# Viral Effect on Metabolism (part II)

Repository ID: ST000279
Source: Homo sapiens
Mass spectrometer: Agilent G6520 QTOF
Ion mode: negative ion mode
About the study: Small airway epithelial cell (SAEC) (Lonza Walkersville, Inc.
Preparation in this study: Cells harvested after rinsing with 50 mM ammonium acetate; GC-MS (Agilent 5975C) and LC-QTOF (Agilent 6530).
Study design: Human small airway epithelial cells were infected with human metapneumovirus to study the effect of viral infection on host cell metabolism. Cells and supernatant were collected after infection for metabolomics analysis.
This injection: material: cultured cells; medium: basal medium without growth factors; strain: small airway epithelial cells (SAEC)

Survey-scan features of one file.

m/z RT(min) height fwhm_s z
183.009 6.08 1.6e3 58 -
287.045 6.08 1.5e3 38 -
307.159 6.08 1.4e3 23 -
463.276 6.10 1.3e3 9 -
443.085 6.12 1.5e3 66 -
257.153 6.12 1.3e3 6 -
121.028 6.13 2.3e3 79 -
304.169 6.13 1.3e3 66 -
386.818 6.15 1.2e3 73 -
449.285 6.15 1.2e3 13 -
475.299 6.17 1.4e3 40 -
178.985 6.17 1.2e3 47 -
126.905 6.17 1.2e3 20 -
462.275 6.17 1.2e3 31 -
309.083 6.17 1.2e3 6 -
171.103 6.18 2.1e3 178 -
165.023 6.18 1.7e3 111 -
388.135 6.20 1.6e3 18 -
347.084 6.20 1.5e3 18 -
195.047 6.22 1.9e3 74 -
339.196 6.22 1.7e3 45 -
273.020 6.25 1.5e3 24 -
446.270 6.25 1.4e3 46 -
419.235 6.25 1.3e3 21 -
361.190 6.27 1.8e3 51 -
474.277 6.27 1.3e3 6 -
317.093 6.27 1.2e3 20 -
295.178 6.28 2.1e3 20 -
276.051 6.28 1.8e3 8 -
312.987 6.30 1.7e3 43 -
365.254 6.30 1.7e3 9 -
265.028 6.30 1.6e3 31 -
277.052 6.30 1.5e3 16 -
327.019 6.32 1.7e3 6 -
407.277 6.32 1.5e3 39 -
390.244 6.32 1.2e3 11 -
369.102 6.33 1.7e3 89 -
354.854 6.33 1.4e3 49 -
443.092 6.35 1.5e3 16 -
196.997 6.37 2.0e3 24 -
383.124 6.37 1.7e3 22 -
391.235 6.37 1.5e3 39 -
459.305 6.37 1.5e3 41 -
474.277 6.38 1.4e3 27 -
377.189 6.38 1.3e3 8 -
255.027 6.40 2.6e3 10 -
391.087 6.40 1.2e3 8 -
461.292 6.42 1.8e3 32 -
137.028 6.45 2.1e3 25 -
269.244 6.47 2.1e3 42 -
129.092 6.52 2.2e3 19 -
343.081 6.52 1.6e3 13 -
194.940 6.53 2.5e3 255 -
415.150 6.57 2.2e3 9 -
210.074 6.57 1.3e3 26 -
444.974 6.58 1.6e3 29 -
377.190 6.58 1.6e3 53 -
289.119 6.60 1.5e3 37 -
449.277 6.63 1.4e3 16 1
307.025 6.65 1.6e3 15 -
287.043 6.65 1.4e3 19 -
341.021 6.65 1.3e3 18 -
404.232 6.67 1.3e3 78 -
267.090 6.67 1.3e3 17 -
391.238 6.68 1.6e3 25 -
116.999 6.68 1.3e3 50 -
233.154 6.68 1.2e3 12 -
254.021 6.70 1.5e3 22 -
397.137 6.72 2.4e3 173 -
195.044 6.72 1.6e3 8 -
265.030 6.75 1.7e3 23 -
459.304 6.75 1.5e3 16 -
272.087 6.75 1.4e3 96 -
196.998 6.77 2.2e3 55 -
341.029 6.77 1.6e3 24 -
265.034 6.77 1.6e3 14 -
449.282 6.77 1.3e3 17 -
157.032 6.77 1.2e3 33 -
383.122 6.78 1.6e3 75 -
582.359 6.78 1.3e3 12 -
235.180 6.80 2.0e3 11 -
388.134 6.80 1.5e3 27 -
339.196 6.82 1.8e3 64 -
316.065 6.82 1.3e3 17 -
462.273 6.82 1.2e3 8 -
344.999 6.85 1.5e3 9 -
366.108 6.85 1.5e3 13 -
156.951 6.87 1.7e3 62 -
194.986 6.87 1.6e3 45 -
277.054 6.87 1.5e3 20 -
365.251 6.88 1.5e3 18 -
195.048 6.90 1.7e3 19 -
157.085 6.90 1.3e3 40 -
309.082 6.92 1.3e3 9 -
391.233 6.92 1.2e3 12 -
269.247 6.93 2.0e3 11 -
273.017 6.93 1.4e3 32 -
334.145 6.95 2.3e3 206 -
475.297 6.97 1.6e3 15 -
434.282 6.97 1.3e3 9 -
285.259 6.98 1.5e3 34 -
443.087 6.98 1.4e3 15 -
391.089 6.98 1.3e3 16 -
352.856 6.98 1.3e3 94 -
297.153 7.00 1.6e3 43 -
419.238 7.00 1.3e3 10 -
263.104 7.02 2.0e3 9 -
269.045 7.02 1.7e3 55 -
418.250 7.02 1.6e3 119 -
195.046 7.02 1.5e3 20 -
295.179 7.03 2.1e3 51 -
352.092 7.03 1.5e3 20 -
183.008 7.07 1.6e3 85 -
312.988 7.07 1.5e3 52 -
207.014 7.07 1.4e3 26 -
125.009 7.07 1.4e3 106 -
297.156 7.08 1.5e3 7 -
248.056 7.12 2.2e3 9 -
275.217 7.12 1.5e3 11 -
233.153 7.12 1.2e3 20 -
430.975 7.13 2.0e3 118 -
265.030 7.15 1.9e3 92 -
344.995 7.15 1.5e3 36 -
347.087 7.15 1.4e3 27 -
463.286 7.15 1.3e3 25 -
443.085 7.15 1.3e3 8 -
261.125 7.17 1.7e3 13 -
391.086 7.17 1.3e3 49 -
388.140 7.18 1.5e3 5 -
258.921 7.20 1.4e3 41 -
459.301 7.20 1.4e3 18 -
365.246 7.20 1.3e3 9 -
304.171 7.22 1.3e3 11 -
449.284 7.22 1.2e3 8 -
269.245 7.23 2.1e3 39 -
297.153 7.23 1.6e3 118 -
289.120 7.23 1.4e3 12 -
244.986 7.23 1.3e3 48 -
352.091 7.27 1.4e3 40 -
263.102 7.28 2.1e3 34 -
269.046 7.30 1.8e3 12 -
315.252 7.30 1.8e3 82 -
275.053 7.30 1.4e3 9 -
327.016 7.32 1.9e3 49 -
285.263 7.32 1.4e3 8 -
254.020 7.33 1.4e3 12 -
307.019 7.35 2.0e3 23 -
316.063 7.35 1.5e3 27 -
443.087 7.35 1.3e3 9 -
117.001 7.37 1.6e3 15 -
285.259 7.37 1.5e3 37 -
361.191 7.37 1.3e3 16 -
156.951 7.40 1.7e3 58 -
289.115 7.42 1.7e3 7 -
165.023 7.42 1.6e3 51 -
449.275 7.43 1.3e3 19 -
462.272 7.43 1.2e3 12 -
307.015 7.45 1.8e3 5 -
276.049 7.45 1.6e3 18 -
279.128 7.45 1.4e3 6 -
473.281 7.45 1.3e3 13 -
380.976 7.47 2.4e3 346 -
207.013 7.47 1.3e3 35 -
261.126 7.48 1.7e3 37 -
564.336 7.48 1.2e3 39 -
186.975 7.50 1.8e3 250 -
145.032 7.50 1.4e3 16 -
459.306 7.52 1.4e3 18 -
267.029 7.52 1.3e3 9 -
116.997 7.52 1.2e3 7 -
431.175 7.52 1.2e3 20 -
194.988 7.53 1.4e3 24 -
254.023 7.55 1.7e3 55 -
273.020 7.57 1.4e3 23 -
327.014 7.58 1.8e3 19 -
341.029 7.60 1.7e3 35 -
391.236 7.60 1.6e3 66 -
295.179 7.63 1.7e3 21 -
287.046 7.63 1.5e3 86 -
344.997 7.63 1.4e3 12 -
132.998 7.67 2.4e3 58 -
261.128 7.67 1.6e3 8 -
365.257 7.67 1.5e3 7 -
489.284 7.67 1.3e3 12 -
369.104 7.67 1.2e3 16 -
254.076 7.68 1.9e3 140 -
377.187 7.68 1.5e3 20 -
327.018 7.70 1.8e3 16 -
881.024 7.70 1.4e3 390 -
474.269 7.70 1.2e3 25 -
341.030 7.75 1.7e3 4 -
459.309 7.75 1.5e3 19 -
289.119 7.75 1.4e3 31 -
287.049 7.75 1.3e3 13 -
301.071 7.75 1.3e3 16 -
228.161 7.77 2.4e3 16 -
461.289 7.78 2.1e3 60 -
434.285 7.78 1.6e3 44 -
316.062 7.78 1.3e3 10 -
233.152 7.78 1.3e3 29 -
